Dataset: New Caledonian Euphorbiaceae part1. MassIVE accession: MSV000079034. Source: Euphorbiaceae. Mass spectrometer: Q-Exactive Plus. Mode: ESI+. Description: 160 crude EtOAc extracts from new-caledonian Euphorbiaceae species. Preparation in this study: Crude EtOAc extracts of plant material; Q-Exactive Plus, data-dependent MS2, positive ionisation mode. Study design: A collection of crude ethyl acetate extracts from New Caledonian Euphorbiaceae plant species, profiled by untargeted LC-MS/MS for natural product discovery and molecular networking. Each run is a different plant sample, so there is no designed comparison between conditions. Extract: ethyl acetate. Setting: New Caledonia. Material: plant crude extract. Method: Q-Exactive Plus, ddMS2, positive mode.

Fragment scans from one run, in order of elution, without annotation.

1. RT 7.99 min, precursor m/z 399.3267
{"mz": [69.070, 81.070, 93.070, 95.086, 105.070, 107.086, 109.101, 119.086, 121.101, 123.117, 133.101, 135.117, 145.101, 147.117, 149.133, 159.117, 161.132, 175.148],
 "intensity": [44, 86, 68, 100, 43, 77, 79, 49, 57, 30, 42, 44, 36, 50, 43, 45, 54, 34]}

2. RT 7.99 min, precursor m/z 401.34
{"mz": [69.070, 81.070, 93.070, 95.086, 105.070, 107.086, 109.101, 111.117, 119.086, 121.101, 123.117, 133.101, 135.117, 147.117, 149.132, 159.117, 161.133, 283.263],
 "intensity": [58, 100, 80, 98, 32, 81, 86, 44, 36, 58, 32, 34, 55, 37, 49, 24, 33, 42]}

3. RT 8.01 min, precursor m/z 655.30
{"mz": [421.235, 422.241, 423.248, 466.230, 467.235, 503.240, 504.246, 505.250, 522.296, 523.300, 550.288, 551.291, 552.267, 566.285, 567.290, 568.293, 576.267, 577.272],
 "intensity": [26, 50, 42, 80, 31, 32, 100, 36, 52, 34, 97, 36, 41, 30, 86, 27, 49, 36]}

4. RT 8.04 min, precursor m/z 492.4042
{"mz": [55.055, 57.070, 67.055, 69.070, 79.055, 81.070, 83.086, 93.070, 95.086, 105.070, 107.086, 109.101, 119.086, 121.101, 133.101, 135.117, 147.117, 149.132],
 "intensity": [14, 16, 45, 53, 19, 100, 18, 43, 66, 23, 38, 53, 35, 27, 20, 20, 21, 16]}

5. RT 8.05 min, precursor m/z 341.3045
{"mz": [55.055, 57.034, 57.071, 67.055, 69.071, 71.086, 81.070, 83.086, 85.102, 89.060, 95.086, 97.102, 109.101, 111.117, 121.102, 123.117, 135.117, 341.305],
 "intensity": [8, 31, 100, 15, 20, 78, 26, 16, 45, 5, 37, 12, 19, 4, 4, 8, 4, 9]}

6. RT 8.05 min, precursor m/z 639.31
{"mz": [460.215, 473.232, 474.237, 475.241, 486.238, 487.241, 500.216, 504.248, 516.246, 532.248, 550.290, 559.271, 560.274, 561.277, 562.281, 588.268, 589.272, 620.295],
 "intensity": [6, 7, 20, 6, 11, 6, 5, 8, 6, 6, 8, 9, 100, 46, 4, 20, 10, 4]}

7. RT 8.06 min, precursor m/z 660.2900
{"mz": [499.210, 521.195, 522.198, 526.196, 537.225, 538.230, 539.204, 540.209, 583.268, 599.263, 600.267, 601.273, 609.247, 627.257, 628.261, 641.273, 642.277, 660.287],
 "intensity": [12, 15, 12, 12, 35, 30, 13, 17, 16, 100, 92, 20, 13, 37, 35, 27, 26, 34]}

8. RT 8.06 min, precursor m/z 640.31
{"mz": [461.221, 473.232, 474.236, 475.240, 487.242, 488.259, 505.252, 515.236, 517.250, 533.250, 551.293, 559.270, 560.274, 561.277, 562.280, 589.271, 590.274, 621.297],
 "intensity": [6, 4, 11, 17, 11, 4, 7, 4, 5, 6, 7, 7, 16, 100, 26, 21, 6, 5]}

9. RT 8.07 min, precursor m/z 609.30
{"mz": [434.243, 447.213, 448.220, 460.222, 461.229, 462.236, 463.240, 474.238, 488.254, 493.258, 506.221, 547.271, 548.274, 549.277, 550.280, 576.268, 580.307, 609.297],
 "intensity": [3, 2, 3, 6, 14, 17, 5, 4, 3, 3, 4, 8, 100, 41, 3, 4, 3, 25]}

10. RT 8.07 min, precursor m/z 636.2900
{"mz": [407.223, 421.238, 422.246, 459.215, 472.226, 473.234, 485.234, 486.204, 487.255, 499.213, 503.244, 513.229, 515.244, 531.242, 549.287, 559.270, 587.265, 619.291],
 "intensity": [2, 2, 3, 8, 3, 21, 11, 3, 3, 5, 8, 4, 5, 6, 8, 100, 20, 4]}

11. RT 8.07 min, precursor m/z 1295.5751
{"mz": [526.197, 537.226, 538.230, 539.203, 540.212, 583.268, 599.263, 600.268, 601.276, 609.247, 615.294, 619.292, 627.258, 628.261, 641.273, 642.276, 659.284, 660.287],
 "intensity": [3, 18, 4, 4, 3, 13, 50, 17, 3, 8, 6, 3, 43, 8, 22, 4, 100, 18]}

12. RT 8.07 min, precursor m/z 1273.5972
{"mz": [459.217, 473.233, 485.233, 499.213, 503.244, 513.229, 515.244, 531.243, 549.287, 559.270, 560.273, 587.265, 588.268, 591.299, 605.275, 619.291, 620.294, 637.302],
 "intensity": [4, 8, 3, 2, 3, 2, 2, 2, 4, 100, 18, 21, 4, 2, 2, 15, 3, 5]}

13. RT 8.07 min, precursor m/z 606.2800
{"mz": [431.185, 433.239, 446.208, 447.216, 459.217, 460.225, 461.233, 473.234, 487.251, 492.252, 505.218, 515.244, 519.240, 547.270, 575.265, 578.252, 579.298],
 "intensity": [1, 2, 1, 3, 5, 9, 12, 4, 3, 2, 3, 1, 3, 100, 4, 2, 3]}

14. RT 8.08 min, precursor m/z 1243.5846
{"mz": [459.215, 460.224, 461.233, 473.233, 485.232, 547.270, 548.274, 549.286, 559.271, 560.274, 575.265, 587.266, 588.268, 607.291, 608.295, 619.291, 637.300, 659.279],
 "intensity": [4, 3, 4, 7, 2, 56, 10, 3, 68, 12, 4, 13, 2, 100, 19, 10, 3, 3]}

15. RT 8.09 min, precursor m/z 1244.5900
{"mz": [459.217, 460.225, 461.231, 473.233, 474.237, 547.270, 548.274, 549.282, 559.271, 560.274, 561.278, 587.265, 588.268, 607.291, 608.295, 609.298, 619.291, 620.295],
 "intensity": [5, 5, 6, 8, 3, 63, 30, 5, 68, 35, 4, 14, 7, 100, 52, 6, 9, 5]}

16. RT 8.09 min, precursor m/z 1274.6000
{"mz": [459.216, 473.233, 474.238, 485.234, 503.244, 515.244, 531.233, 549.286, 550.293, 559.271, 560.274, 561.278, 587.265, 588.269, 619.291, 620.295, 637.302, 638.306],
 "intensity": [5, 8, 4, 4, 3, 3, 3, 4, 2, 100, 49, 5, 20, 11, 13, 8, 4, 3]}

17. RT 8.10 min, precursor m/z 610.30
{"mz": [63.976, 448.218, 449.224, 460.221, 461.228, 462.233, 463.239, 475.241, 489.256, 507.225, 521.253, 547.271, 548.275, 549.277, 550.279, 577.270, 581.308, 610.300],
 "intensity": [3, 3, 2, 2, 8, 13, 13, 3, 3, 3, 2, 5, 14, 100, 23, 4, 2, 16]}

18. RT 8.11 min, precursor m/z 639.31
{"mz": [460.218, 473.230, 474.236, 475.240, 486.238, 487.251, 500.214, 504.248, 516.246, 532.247, 550.289, 559.271, 560.274, 561.277, 562.279, 588.268, 589.271, 620.294],
 "intensity": [7, 7, 23, 6, 12, 6, 5, 9, 6, 7, 7, 9, 100, 44, 4, 21, 8, 4]}

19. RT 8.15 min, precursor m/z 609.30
{"mz": [81.070, 95.086, 434.242, 448.219, 460.221, 461.229, 462.236, 463.241, 474.238, 488.253, 506.217, 547.271, 548.273, 549.276, 550.278, 576.269, 580.303, 609.297],
 "intensity": [2, 2, 3, 2, 4, 12, 15, 4, 3, 2, 2, 7, 100, 38, 3, 3, 3, 10]}

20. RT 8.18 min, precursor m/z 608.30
{"mz": [63.990, 63.994, 433.239, 434.243, 447.218, 459.214, 460.225, 461.232, 462.237, 473.236, 474.242, 487.250, 488.253, 547.271, 548.274, 549.277, 579.293, 608.295],
 "intensity": [3, 3, 3, 2, 3, 3, 13, 21, 12, 4, 3, 2, 3, 100, 98, 13, 3, 24]}

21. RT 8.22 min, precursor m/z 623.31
{"mz": [434.244, 460.221, 461.229, 462.236, 463.240, 474.238, 488.255, 506.221, 534.255, 535.259, 561.289, 562.290, 563.292, 564.296, 576.268, 594.276, 595.280, 623.314],
 "intensity": [3, 6, 14, 18, 4, 5, 3, 3, 14, 5, 7, 100, 37, 3, 3, 10, 4, 17]}

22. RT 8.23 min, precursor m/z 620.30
{"mz": [433.239, 447.216, 459.217, 460.225, 461.233, 473.234, 487.251, 492.253, 505.218, 515.245, 519.241, 533.252, 547.271, 561.286, 575.265, 589.282, 592.269, 593.274],
 "intensity": [3, 2, 6, 8, 14, 5, 3, 2, 3, 2, 2, 12, 2, 100, 3, 2, 1, 10]}

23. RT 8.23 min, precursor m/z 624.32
{"mz": [435.245, 460.221, 461.228, 462.234, 463.239, 464.245, 475.241, 489.257, 534.255, 535.258, 536.261, 561.287, 562.291, 563.293, 564.296, 595.279, 596.283, 624.316],
 "intensity": [3, 3, 9, 14, 14, 2, 4, 3, 4, 13, 3, 5, 14, 100, 24, 10, 3, 12]}

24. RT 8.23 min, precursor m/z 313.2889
{"mz": [69.070, 81.070, 95.086, 107.086, 109.101, 121.101, 123.117, 135.117, 161.133, 163.148, 173.133, 175.148, 189.164, 203.179, 229.195, 231.211, 243.211, 313.289],
 "intensity": [41, 53, 79, 36, 71, 50, 43, 42, 46, 49, 37, 48, 35, 39, 45, 92, 37, 100]}

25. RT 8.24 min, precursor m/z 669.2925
{"mz": [311.295, 447.220, 475.213, 476.219, 477.229, 503.207, 521.216, 535.232, 536.237, 548.271, 561.246, 576.276, 577.280, 578.280, 593.270, 609.266, 621.269, 636.295],
 "intensity": [7, 38, 100, 39, 22, 20, 11, 72, 15, 13, 14, 27, 65, 13, 11, 11, 17, 19]}

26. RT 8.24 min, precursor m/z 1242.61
{"mz": [459.217, 460.224, 461.232, 462.238, 473.235, 533.252, 534.253, 547.272, 561.286, 562.290, 563.293, 575.265, 589.282, 593.273, 594.277, 621.308, 622.311, 623.314],
 "intensity": [2, 4, 5, 2, 2, 5, 2, 2, 79, 39, 4, 3, 2, 8, 3, 100, 52, 5]}

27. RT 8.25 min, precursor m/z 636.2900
{"mz": [447.221, 473.239, 475.212, 476.219, 477.229, 489.234, 503.199, 531.237, 535.232, 549.272, 559.272, 561.246, 563.266, 575.268, 576.273, 577.281, 578.286, 587.265],
 "intensity": [25, 13, 100, 47, 41, 12, 23, 11, 41, 13, 59, 15, 11, 18, 18, 86, 17, 13]}

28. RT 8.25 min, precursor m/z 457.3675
{"mz": [63.986, 69.070, 81.070, 95.086, 107.086, 109.101, 121.101, 123.117, 137.133, 149.133, 165.091, 175.148, 243.211, 301.216, 393.352, 411.362, 412.367, 439.358],
 "intensity": [17, 19, 28, 57, 19, 32, 25, 31, 58, 17, 17, 50, 50, 24, 18, 100, 20, 30]}

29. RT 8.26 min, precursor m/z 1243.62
{"mz": [460.222, 461.231, 462.237, 473.236, 474.240, 533.250, 534.254, 561.287, 562.290, 563.293, 575.263, 576.270, 593.273, 594.276, 621.308, 622.311, 623.314, 643.290],
 "intensity": [5, 8, 5, 2, 2, 5, 5, 69, 79, 18, 2, 3, 8, 8, 78, 100, 30, 3]}

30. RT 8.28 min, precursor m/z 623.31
{"mz": [434.242, 460.222, 461.229, 462.235, 463.239, 474.237, 488.254, 506.223, 534.255, 535.256, 561.288, 562.289, 563.292, 564.295, 576.269, 594.276, 595.279, 623.313],
 "intensity": [3, 5, 12, 16, 4, 5, 3, 3, 14, 4, 8, 100, 34, 3, 3, 9, 3, 16]}

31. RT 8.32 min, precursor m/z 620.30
{"mz": [433.239, 447.215, 459.216, 460.225, 461.233, 473.234, 487.251, 492.253, 505.216, 515.245, 517.257, 519.239, 533.251, 547.271, 561.286, 575.265, 593.274],
 "intensity": [2, 1, 4, 7, 14, 3, 3, 1, 1, 1, 1, 1, 9, 2, 100, 2, 4]}

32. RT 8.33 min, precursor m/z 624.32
{"mz": [435.246, 460.223, 461.228, 462.234, 463.239, 464.244, 475.241, 489.257, 534.255, 535.257, 549.278, 561.286, 562.290, 563.292, 564.295, 577.272, 595.281, 624.316],
 "intensity": [2, 2, 7, 12, 13, 2, 4, 3, 3, 9, 2, 5, 14, 100, 24, 2, 4, 4]}

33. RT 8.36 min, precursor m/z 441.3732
{"mz": [69.070, 81.070, 95.086, 107.086, 109.101, 119.086, 121.101, 123.117, 133.101, 135.117, 137.132, 147.117, 149.132, 161.132, 175.148, 203.179, 205.158, 221.189],
 "intensity": [35, 52, 100, 69, 87, 43, 72, 54, 52, 49, 39, 50, 36, 48, 37, 78, 45, 51]}

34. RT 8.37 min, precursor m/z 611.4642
{"mz": [67.055, 81.070, 89.060, 93.070, 95.086, 105.070, 107.086, 109.101, 119.086, 121.101, 131.085, 133.101, 135.117, 145.101, 147.117, 159.117, 311.294, 312.297],
 "intensity": [16, 26, 9, 19, 23, 10, 16, 13, 15, 12, 9, 12, 9, 13, 12, 11, 100, 30]}

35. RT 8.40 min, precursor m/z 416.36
{"mz": [57.071, 69.071, 81.070, 83.086, 95.086, 97.102, 109.102, 123.081, 151.075, 152.079, 153.055, 165.091, 177.091, 178.095, 191.107, 192.110, 205.122, 206.126],
 "intensity": [4, 4, 3, 3, 4, 3, 2, 4, 100, 15, 8, 3, 22, 5, 19, 4, 10, 3]}

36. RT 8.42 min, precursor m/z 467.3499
{"mz": [57.071, 67.055, 69.070, 81.070, 83.086, 89.060, 93.070, 95.086, 107.086, 109.102, 119.086, 121.101, 133.101, 135.117, 147.117, 149.133, 161.132, 467.350],
 "intensity": [5, 6, 6, 10, 3, 5, 7, 11, 5, 12, 5, 5, 3, 4, 3, 3, 3, 100]}

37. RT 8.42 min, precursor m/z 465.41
{"mz": [69.070, 81.070, 93.070, 95.086, 105.070, 107.086, 109.101, 119.086, 121.101, 123.117, 133.101, 135.117, 145.101, 147.117, 149.133, 159.117, 161.132, 163.148],
 "intensity": [31, 84, 41, 100, 31, 60, 77, 38, 75, 31, 40, 43, 29, 40, 39, 35, 44, 29]}

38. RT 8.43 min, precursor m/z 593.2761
{"mz": [81.070, 93.070, 95.086, 107.086, 109.101, 311.294, 420.231, 421.238, 475.250, 488.221, 492.207, 503.244, 504.247, 521.287, 549.286, 550.290, 565.283, 593.276],
 "intensity": [2, 2, 2, 2, 2, 2, 4, 5, 4, 3, 2, 100, 19, 3, 31, 6, 6, 4]}

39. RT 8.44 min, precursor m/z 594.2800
{"mz": [311.294, 420.230, 421.237, 422.240, 475.251, 476.255, 488.219, 492.208, 503.244, 504.247, 505.250, 521.286, 522.289, 549.285, 550.289, 551.292, 565.282, 566.286],
 "intensity": [2, 6, 6, 3, 4, 3, 4, 2, 100, 58, 6, 3, 3, 28, 20, 2, 6, 3]}

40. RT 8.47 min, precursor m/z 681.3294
{"mz": [311.294, 420.234, 421.239, 448.263, 479.243, 491.206, 501.229, 503.245, 504.247, 521.286, 549.287, 550.289, 565.284, 575.266, 576.271, 593.276, 594.279, 607.291],
 "intensity": [5, 2, 3, 2, 4, 3, 3, 94, 14, 3, 56, 10, 4, 14, 7, 100, 20, 8]}

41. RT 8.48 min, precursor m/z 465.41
{"mz": [69.071, 81.071, 93.071, 95.086, 107.086, 109.102, 119.086, 121.102, 123.117, 133.102, 135.117, 145.102, 147.117, 149.133, 159.117, 161.133, 173.133, 175.148],
 "intensity": [47, 93, 52, 100, 73, 89, 39, 76, 44, 49, 51, 32, 45, 38, 45, 41, 31, 32]}

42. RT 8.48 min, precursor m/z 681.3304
{"mz": [311.295, 421.239, 479.245, 501.227, 502.233, 503.245, 504.249, 505.249, 549.288, 550.290, 565.284, 575.267, 576.271, 593.277, 594.280, 595.277, 607.297, 608.299],
 "intensity": [12, 5, 4, 4, 4, 100, 49, 5, 53, 34, 6, 12, 10, 97, 64, 7, 6, 6]}

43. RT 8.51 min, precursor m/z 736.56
{"mz": [95.086, 151.073, 193.120, 261.183, 361.236, 429.297, 497.364, 499.339, 565.422, 566.424, 567.403, 568.405, 635.461, 703.525, 704.527, 717.541, 718.547, 736.558],
 "intensity": [18, 76, 48, 31, 21, 49, 22, 19, 23, 16, 68, 48, 17, 28, 20, 20, 24, 100]}

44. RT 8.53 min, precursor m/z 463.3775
{"mz": [57.071, 69.070, 71.086, 81.070, 83.086, 85.102, 95.086, 97.102, 109.065, 109.101, 111.117, 123.081, 125.060, 127.075, 139.075, 151.075, 177.091, 417.372],
 "intensity": [46, 28, 38, 23, 19, 27, 23, 18, 13, 15, 12, 14, 15, 45, 100, 11, 21, 10]}

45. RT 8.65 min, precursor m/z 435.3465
{"mz": [57.070, 69.070, 81.070, 83.086, 89.060, 93.070, 105.070, 107.086, 109.101, 119.086, 121.065, 133.101, 135.117, 137.060, 153.054, 161.096, 179.106, 180.109],
 "intensity": [6, 6, 6, 5, 6, 20, 5, 41, 6, 5, 15, 47, 18, 5, 5, 47, 100, 6]}

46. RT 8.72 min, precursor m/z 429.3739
{"mz": [57.071, 69.070, 71.086, 81.070, 83.086, 95.086, 107.086, 109.101, 121.101, 163.111, 165.091, 167.070, 175.111, 191.107, 205.123, 311.294, 411.364, 429.372],
 "intensity": [33, 31, 29, 45, 18, 42, 22, 23, 17, 19, 100, 16, 20, 16, 19, 33, 17, 24]}

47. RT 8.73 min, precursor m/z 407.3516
{"mz": [57.071, 69.071, 71.086, 81.070, 83.086, 85.102, 89.060, 95.086, 97.102, 99.044, 107.086, 109.102, 111.117, 123.117, 125.060, 133.102, 141.055, 147.117],
 "intensity": [26, 28, 19, 28, 24, 12, 10, 29, 16, 88, 9, 22, 11, 13, 100, 11, 28, 9]}

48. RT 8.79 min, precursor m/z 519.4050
{"mz": [57.071, 69.070, 71.086, 81.070, 83.086, 85.102, 95.086, 97.102, 109.101, 111.117, 135.117, 163.112, 165.091, 173.096, 187.112, 191.107, 203.106, 219.102],
 "intensity": [100, 99, 77, 49, 94, 44, 54, 73, 44, 44, 49, 48, 79, 44, 46, 58, 51, 90]}

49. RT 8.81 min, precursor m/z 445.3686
{"mz": [55.055, 57.071, 69.070, 71.086, 81.070, 83.086, 85.102, 95.086, 97.102, 109.101, 111.117, 137.060, 139.075, 151.075, 165.091, 175.112, 179.070, 417.373],
 "intensity": [20, 63, 63, 45, 38, 53, 28, 43, 32, 22, 19, 100, 46, 41, 52, 19, 24, 36]}

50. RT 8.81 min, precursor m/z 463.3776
{"mz": [57.071, 69.071, 71.050, 71.086, 81.070, 83.086, 85.102, 95.086, 97.102, 107.086, 109.102, 125.060, 127.039, 137.060, 139.075, 165.091, 167.070, 177.091],
 "intensity": [83, 88, 45, 72, 66, 59, 40, 61, 55, 29, 46, 100, 64, 92, 30, 35, 28, 30]}

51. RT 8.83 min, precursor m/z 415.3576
{"mz": [57.071, 63.931, 63.934, 69.070, 71.086, 81.070, 83.086, 93.070, 95.086, 107.086, 109.102, 121.101, 149.096, 150.068, 151.075, 177.091, 191.106, 205.123],
 "intensity": [11, 8, 7, 8, 9, 8, 6, 6, 11, 7, 8, 7, 7, 8, 100, 26, 24, 9]}

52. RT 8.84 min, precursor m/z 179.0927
{"mz": [56.014, 68.050, 95.061, 96.056, 97.040, 97.076, 105.070, 107.060, 110.071, 112.087, 120.056, 133.101, 136.087, 137.082, 138.102, 161.082, 161.132, 179.094],
 "intensity": [22, 5, 30, 4, 15, 2, 4, 2, 6, 2, 4, 2, 7, 100, 5, 6, 5, 14]}

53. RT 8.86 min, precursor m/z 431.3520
{"mz": [57.071, 69.070, 71.086, 81.070, 83.086, 85.102, 95.086, 97.101, 151.075, 165.055, 165.091, 166.094, 167.070, 177.091, 179.070, 193.086, 207.101, 311.293],
 "intensity": [44, 32, 31, 14, 25, 17, 18, 10, 31, 15, 33, 13, 100, 14, 12, 11, 10, 11]}

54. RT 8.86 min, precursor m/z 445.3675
{"mz": [55.055, 57.071, 69.070, 71.086, 81.070, 83.086, 85.102, 95.086, 97.101, 107.086, 111.117, 137.060, 139.075, 151.075, 165.054, 165.091, 177.091, 179.070],
 "intensity": [16, 44, 54, 33, 27, 43, 17, 25, 29, 18, 17, 28, 56, 20, 26, 26, 100, 29]}

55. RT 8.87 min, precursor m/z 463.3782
{"mz": [55.055, 57.071, 69.070, 71.086, 83.086, 85.102, 95.086, 97.102, 137.060, 139.075, 151.075, 165.055, 167.070, 177.091, 179.070, 399.362, 403.357, 445.367],
 "intensity": [14, 43, 42, 33, 35, 15, 17, 21, 29, 44, 18, 17, 17, 100, 24, 17, 18, 35]}

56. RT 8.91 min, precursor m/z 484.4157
{"mz": [55.055, 67.055, 69.071, 79.055, 81.070, 93.070, 95.086, 105.071, 107.086, 108.081, 109.102, 110.097, 119.086, 121.102, 133.101, 135.117, 147.117, 452.393],
 "intensity": [17, 18, 64, 15, 100, 47, 50, 22, 34, 15, 35, 63, 19, 29, 22, 26, 19, 15]}

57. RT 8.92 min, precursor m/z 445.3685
{"mz": [55.055, 57.071, 69.071, 71.086, 81.070, 83.086, 85.102, 93.070, 95.086, 97.102, 107.086, 109.101, 111.117, 135.117, 139.075, 149.132, 165.055, 165.091],
 "intensity": [21, 45, 72, 34, 44, 55, 21, 20, 43, 39, 25, 32, 22, 19, 100, 20, 23, 24]}

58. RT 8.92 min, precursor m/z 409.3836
{"mz": [69.070, 81.070, 83.086, 95.086, 107.086, 109.102, 119.086, 121.101, 123.117, 133.101, 135.117, 147.117, 149.133, 159.117, 161.132, 173.133, 189.164, 201.164],
 "intensity": [81, 100, 36, 93, 56, 95, 31, 58, 51, 34, 46, 33, 34, 34, 28, 29, 24, 25]}

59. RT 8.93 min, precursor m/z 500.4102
{"mz": [67.055, 69.070, 81.070, 84.081, 93.070, 95.086, 105.070, 107.086, 108.081, 109.101, 110.097, 119.086, 121.101, 133.101, 147.116, 150.127, 152.143, 482.400],
 "intensity": [36, 74, 100, 59, 69, 59, 27, 68, 28, 50, 23, 26, 40, 42, 30, 37, 25, 22]}

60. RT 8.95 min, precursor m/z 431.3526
{"mz": [57.071, 69.070, 71.086, 81.070, 83.086, 85.102, 95.086, 97.102, 109.101, 151.075, 165.055, 165.091, 166.094, 167.070, 189.091, 193.086, 207.102, 311.293],
 "intensity": [32, 31, 27, 14, 15, 17, 14, 11, 10, 27, 9, 36, 9, 100, 10, 10, 10, 9]}
